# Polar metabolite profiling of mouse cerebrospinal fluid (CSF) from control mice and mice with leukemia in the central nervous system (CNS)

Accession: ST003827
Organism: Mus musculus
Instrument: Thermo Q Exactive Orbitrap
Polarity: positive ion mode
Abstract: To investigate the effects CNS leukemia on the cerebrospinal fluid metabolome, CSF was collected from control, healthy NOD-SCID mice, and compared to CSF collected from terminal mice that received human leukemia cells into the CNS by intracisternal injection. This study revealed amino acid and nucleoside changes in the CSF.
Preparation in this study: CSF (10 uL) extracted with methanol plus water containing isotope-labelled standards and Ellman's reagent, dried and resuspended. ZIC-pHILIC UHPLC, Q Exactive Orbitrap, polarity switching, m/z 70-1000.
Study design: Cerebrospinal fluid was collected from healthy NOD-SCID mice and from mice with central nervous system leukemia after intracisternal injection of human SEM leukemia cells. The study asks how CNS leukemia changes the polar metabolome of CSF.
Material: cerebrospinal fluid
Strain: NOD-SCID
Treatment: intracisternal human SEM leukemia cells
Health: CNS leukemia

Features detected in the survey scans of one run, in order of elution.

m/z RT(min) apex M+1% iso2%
357.249 12.34 4.6e5 - -
185.184 12.34 2.7e5 - -
189.134 12.37 5.1e5 - -
350.071 12.37 4.3e5 - -
115.086 12.37 4.1e5 - -
250.055 12.39 2.2e6 10 -
249.107 12.39 1.3e6 - -
231.097 12.39 1.2e6 - -
222.097 12.39 8.2e5 - -
331.076 12.39 2.1e5 - -
285.038 12.42 4.5e5 - -
97.991 12.42 4.0e5 - -
269.061 12.45 9.4e5 - -
409.144 12.45 9.1e5 18 -
363.066 12.45 2.3e5 - -
364.086 12.47 2.5e6 12 -
139.018 12.47 1.2e6 - -
124.087 12.47 4.6e5 - -
206.066 12.47 3.7e5 - -
443.060 12.47 2.9e5 - -
180.044 12.47 2.7e5 - -
131.081 12.47 2.5e5 - -
427.082 12.47 2.5e5 - -
184.181 12.50 2.3e6 - -
143.154 12.50 2.2e6 - -
386.069 12.50 6.8e5 - -
375.102 12.50 2.2e5 - -
384.076 12.50 2.1e5 - -
124.112 12.50 2.1e5 - -
160.152 12.50 2.0e5 - -
479.197 12.55 1.4e6 25 -
434.139 12.58 1.8e6 20 -
208.045 12.58 1.3e6 - -
456.121 12.58 6.3e5 18 -
451.166 12.58 3.3e5 - -
321.128 12.58 2.8e5 - -
247.151 12.58 2.7e5 - -
247.154 12.58 2.1e5 - -
124.087 12.61 4.7e5 - -
301.066 12.61 3.7e5 - -
